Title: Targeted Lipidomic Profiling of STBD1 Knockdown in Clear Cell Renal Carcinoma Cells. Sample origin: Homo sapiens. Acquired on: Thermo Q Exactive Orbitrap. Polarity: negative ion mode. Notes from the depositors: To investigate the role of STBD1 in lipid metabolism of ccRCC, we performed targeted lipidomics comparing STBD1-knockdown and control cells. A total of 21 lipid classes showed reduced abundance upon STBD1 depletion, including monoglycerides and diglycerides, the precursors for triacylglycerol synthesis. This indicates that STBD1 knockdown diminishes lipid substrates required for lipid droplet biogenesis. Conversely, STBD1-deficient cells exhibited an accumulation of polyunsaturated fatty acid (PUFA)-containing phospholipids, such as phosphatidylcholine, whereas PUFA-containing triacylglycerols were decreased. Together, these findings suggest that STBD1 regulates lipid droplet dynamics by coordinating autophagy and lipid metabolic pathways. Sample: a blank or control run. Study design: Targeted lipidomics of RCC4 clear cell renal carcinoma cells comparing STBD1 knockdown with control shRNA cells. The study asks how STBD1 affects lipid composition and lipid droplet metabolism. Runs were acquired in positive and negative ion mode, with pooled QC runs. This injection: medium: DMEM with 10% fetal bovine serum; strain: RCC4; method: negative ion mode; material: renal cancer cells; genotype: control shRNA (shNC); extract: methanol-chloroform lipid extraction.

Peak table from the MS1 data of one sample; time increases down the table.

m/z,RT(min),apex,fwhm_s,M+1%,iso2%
377.234,0.95,3.2e4,8,-,-
281.151,0.95,3.2e4,8,-,-
752.729,0.95,2.9e4,6,-,-
353.234,0.95,2.9e4,8,-,-
217.144,0.95,2.8e4,8,-,-
636.129,0.95,2.5e4,8,-,-
225.149,0.95,2.4e4,16,-,-
207.139,0.95,2.2e4,8,-,-
462.875,0.95,2.1e4,14,-,-
221.082,0.95,2.0e4,11,-,-
448.307,0.95,1.9e4,10,-,-
574.777,0.95,1.9e4,8,-,-
380.844,0.95,1.9e4,6,-,-
281.176,0.95,1.7e4,16,-,-
423.276,0.95,1.5e4,6,-,-
283.156,0.95,1.4e4,14,-,-
242.937,0.97,1.0e5,10,-,-
532.233,0.97,9.8e4,10,-,-
297.153,0.97,8.5e4,8,19,-
253.145,0.97,8.0e4,8,-,-
473.283,0.97,8.0e4,8,42,-
410.222,0.97,7.9e4,6,-,-
229.144,0.97,7.7e4,10,-,-
500.845,0.97,7.5e4,13,-,-
209.154,0.97,7.4e4,8,-,-
243.160,0.97,6.6e4,11,-,-
311.202,0.97,6.4e4,10,29,19
241.144,0.97,6.4e4,8,-,-
511.128,0.97,5.7e4,8,-,-
270.208,0.97,5.0e4,8,-,-
257.140,0.97,5.0e4,10,-,-
223.134,0.97,4.7e4,8,-,-
428.208,0.97,4.0e4,6,-,-
351.218,0.97,3.3e4,11,-,-
297.047,0.97,3.1e4,6,-,-
408.214,0.97,2.9e4,6,-,-
339.218,0.97,2.8e4,8,-,-
255.160,0.97,2.7e4,13,-,-
658.739,0.97,2.3e4,6,-,-
250.981,0.97,2.3e4,11,-,-
642.765,0.97,2.3e4,11,-,-
327.218,0.97,2.2e4,18,-,-
506.790,0.97,2.1e4,6,-,-
213.149,0.97,2.1e4,32,-,-
309.208,0.97,2.0e4,14,-,-
893.317,0.97,1.9e4,6,-,-
295.155,0.97,1.9e4,8,-,-
630.799,0.97,1.9e4,6,-,-
297.171,0.97,1.8e4,13,-,-
367.264,0.97,1.5e4,13,-,-
229.108,0.97,1.5e4,24,-,-
726.726,0.97,1.4e4,8,-,-
285.171,0.97,1.4e4,31,-,-
314.242,0.97,1.3e4,29,-,-
283.170,0.97,1.3e4,14,-,-
299.187,0.97,1.2e4,19,-,-
742.701,0.97,1.2e4,8,-,-
311.187,0.97,1.1e4,10,-,-
239.165,0.97,1.1e4,47,-,-
262.075,1.00,7.6e4,5,-,-
333.136,1.00,6.6e4,8,-,-
416.211,1.00,5.8e4,5,32,-
960.300,1.00,5.1e4,6,-,-
512.114,1.00,5.1e4,8,-,-
261.067,1.00,4.4e4,8,-,-
311.223,1.00,4.3e4,16,22,-
211.134,1.00,4.2e4,10,-,-
400.213,1.00,3.7e4,8,-,-
395.244,1.00,3.5e4,10,-,-
529.118,1.00,2.8e4,8,-,-
383.983,1.00,2.7e4,11,-,-
412.865,1.00,2.4e4,10,-,-
267.160,1.00,2.4e4,13,-,-
403.939,1.00,2.3e4,11,-,-
269.176,1.00,2.3e4,11,-,-
642.081,1.00,2.2e4,6,-,-
211.097,1.00,2.2e4,19,-,-
373.223,1.00,2.1e4,21,-,-
375.218,1.00,2.0e4,6,-,-
344.878,1.00,1.7e4,11,-,-
614.825,1.00,1.7e4,14,-,-
511.108,1.00,1.6e4,8,-,-
410.866,1.00,1.6e4,11,-,-
539.913,1.00,1.5e4,13,-,-
698.786,1.00,1.2e4,10,-,-
207.102,1.00,1.1e4,21,-,-
331.177,1.00,1.1e4,29,-,-
478.849,1.00,1.0e4,11,-,-
555.886,1.00,1.0e4,11,-,-
220.147,1.02,1.1e5,6,-,-
361.164,1.02,9.6e4,6,-,-
355.159,1.02,5.2e4,11,-,-
548.091,1.02,4.3e4,8,27,36
223.028,1.02,3.6e4,16,-,-
463.087,1.02,3.4e4,8,-,-
475.141,1.02,3.3e4,5,-,-
409.097,1.02,3.1e4,6,-,-
377.138,1.02,2.9e4,6,-,-
626.107,1.02,2.8e4,10,-,-
475.238,1.02,2.7e4,6,-,-
